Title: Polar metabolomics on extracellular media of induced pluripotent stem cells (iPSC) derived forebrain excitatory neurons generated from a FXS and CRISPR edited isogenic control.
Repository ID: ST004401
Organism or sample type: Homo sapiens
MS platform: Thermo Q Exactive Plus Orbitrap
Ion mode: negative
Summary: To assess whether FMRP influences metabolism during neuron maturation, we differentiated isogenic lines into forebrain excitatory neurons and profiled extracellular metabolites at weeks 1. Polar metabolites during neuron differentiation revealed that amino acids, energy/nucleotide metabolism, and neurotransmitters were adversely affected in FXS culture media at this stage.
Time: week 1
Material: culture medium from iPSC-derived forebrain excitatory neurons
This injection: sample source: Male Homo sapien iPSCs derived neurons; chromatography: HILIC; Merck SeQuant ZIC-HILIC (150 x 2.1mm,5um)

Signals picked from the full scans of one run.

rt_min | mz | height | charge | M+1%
6.91 | 223.039 | 5.0e4 | - | -
6.91 | 281.151 | 4.8e4 | - | -
6.91 | 132.867 | 4.2e4 | - | -
6.91 | 245.115 | 3.7e4 | - | -
6.91 | 274.058 | 3.2e4 | - | -
6.91 | 291.200 | 3.1e4 | - | -
6.91 | 268.069 | 3.0e4 | - | -
6.91 | 564.184 | 3.0e4 | - | -
6.91 | 405.105 | 1.2e5 | 1 | 43
6.91 | 586.181 | 4.7e4 | 1 | 30
6.91 | 335.110 | 3.1e4 | - | -
6.93 | 119.060 | 2.0e5 | - | -
6.93 | 200.093 | 1.9e5 | - | -
6.93 | 117.019 | 1.9e5 | - | -
6.93 | 163.039 | 1.6e5 | - | -
6.93 | 166.061 | 1.5e5 | - | -
6.93 | 152.046 | 1.5e5 | - | -
6.93 | 114.018 | 1.2e5 | - | -
6.93 | 238.128 | 1.2e5 | - | -
6.93 | 104.024 | 8.9e4 | - | -
6.93 | 212.057 | 8.9e4 | - | -
6.93 | 185.046 | 8.8e4 | - | -
6.93 | 203.057 | 8.5e4 | - | -
6.93 | 170.046 | 8.5e4 | - | -
6.93 | 143.035 | 8.2e4 | - | -
6.93 | 140.046 | 8.1e4 | - | -
6.93 | 197.083 | 8.0e4 | - | -
6.93 | 162.030 | 8.0e4 | - | -
6.93 | 119.049 | 7.8e4 | - | -
6.93 | 114.063 | 7.6e4 | - | -
6.93 | 149.035 | 7.4e4 | - | -
6.93 | 190.062 | 7.4e4 | - | -
6.93 | 124.039 | 7.3e4 | - | -
6.93 | 282.111 | 7.3e4 | - | -
6.93 | 218.068 | 7.2e4 | - | -
6.93 | 264.101 | 6.7e4 | - | -
6.93 | 201.089 | 6.0e4 | - | -
6.93 | 251.105 | 5.7e4 | - | -
6.93 | 79.029 | 5.6e4 | - | -
6.93 | 239.069 | 5.3e4 | - | -
6.93 | 231.088 | 5.2e4 | - | -
6.93 | 77.968 | 5.1e4 | - | -
6.93 | 123.066 | 5.1e4 | - | -
6.93 | 123.030 | 5.0e4 | - | -
6.93 | 227.068 | 5.0e4 | - | -
6.93 | 219.088 | 5.0e4 | - | -
6.93 | 149.054 | 4.9e4 | - | -
6.93 | 136.014 | 4.8e4 | - | -
6.93 | 234.099 | 4.6e4 | - | -
6.93 | 123.901 | 4.5e4 | - | -
6.93 | 399.098 | 4.3e4 | - | -
6.93 | 226.084 | 4.2e4 | - | -
6.93 | 192.077 | 4.2e4 | - | -
6.93 | 226.092 | 4.1e4 | - | -
6.93 | 254.116 | 4.1e4 | - | -
6.93 | 273.111 | 4.0e4 | - | -
6.93 | 236.024 | 4.0e4 | - | -
6.93 | 250.085 | 4.0e4 | - | -
6.93 | 271.095 | 3.9e4 | - | -
6.93 | 285.111 | 3.7e4 | - | -
6.93 | 522.183 | 3.6e4 | 1 | 20
6.93 | 225.077 | 3.6e4 | - | -
6.93 | 268.095 | 3.6e4 | - | -
6.93 | 221.068 | 3.4e4 | - | -
6.93 | 253.121 | 3.4e4 | - | -
6.93 | 284.127 | 3.3e4 | - | -
6.93 | 276.101 | 3.0e4 | - | -
6.93 | 355.128 | 3.0e4 | - | -
6.93 | 235.083 | 2.9e4 | - | -
6.94 | 476.180 | 3.6e4 | - | -
6.96 | 138.022 | 8.0e4 | - | -
6.96 | 170.081 | 5.3e4 | - | -
6.96 | 148.043 | 3.7e4 | - | -
6.96 | 224.057 | 3.4e4 | - | -
6.96 | 622.212 | 6.5e4 | 1 | 26
6.96 | 594.211 | 3.1e4 | 1 | 33
6.98 | 172.108 | 1.8e5 | - | -
6.98 | 114.044 | 1.6e5 | - | -
6.98 | 441.137 | 7.7e4 | 1 | 17
6.98 | 279.095 | 6.6e4 | - | -
6.98 | 427.187 | 6.2e4 | - | -
6.98 | 425.175 | 3.7e4 | - | -
6.98 | 94.971 | 3.4e4 | - | -
6.98 | 616.194 | 3.3e4 | - | -
6.98 | 435.118 | 3.2e4 | - | -
7.00 | 117.019 | 6.3e4 | - | -
7.00 | 658.245 | 3.9e4 | 1 | 27
7.00 | 181.063 | 3.8e4 | - | -
7.00 | 107.049 | 3.7e4 | - | -
7.00 | 145.061 | 3.6e4 | - | -
7.00 | 203.052 | 3.2e4 | - | -
7.00 | 454.198 | 3.1e4 | - | -
7.00 | 600.216 | 3.0e4 | - | -
7.01 | 433.206 | 1.2e5 | 1 | 24
7.01 | 489.126 | 4.4e4 | - | -
7.03 | 94.003 | 1.4e5 | - | -
7.03 | 114.019 | 1.1e5 | - | -
7.03 | 558.216 | 8.9e4 | 1 | 32
7.03 | 216.200 | 5.1e4 | - | -
7.03 | 390.065 | 4.9e4 | 1 | 11
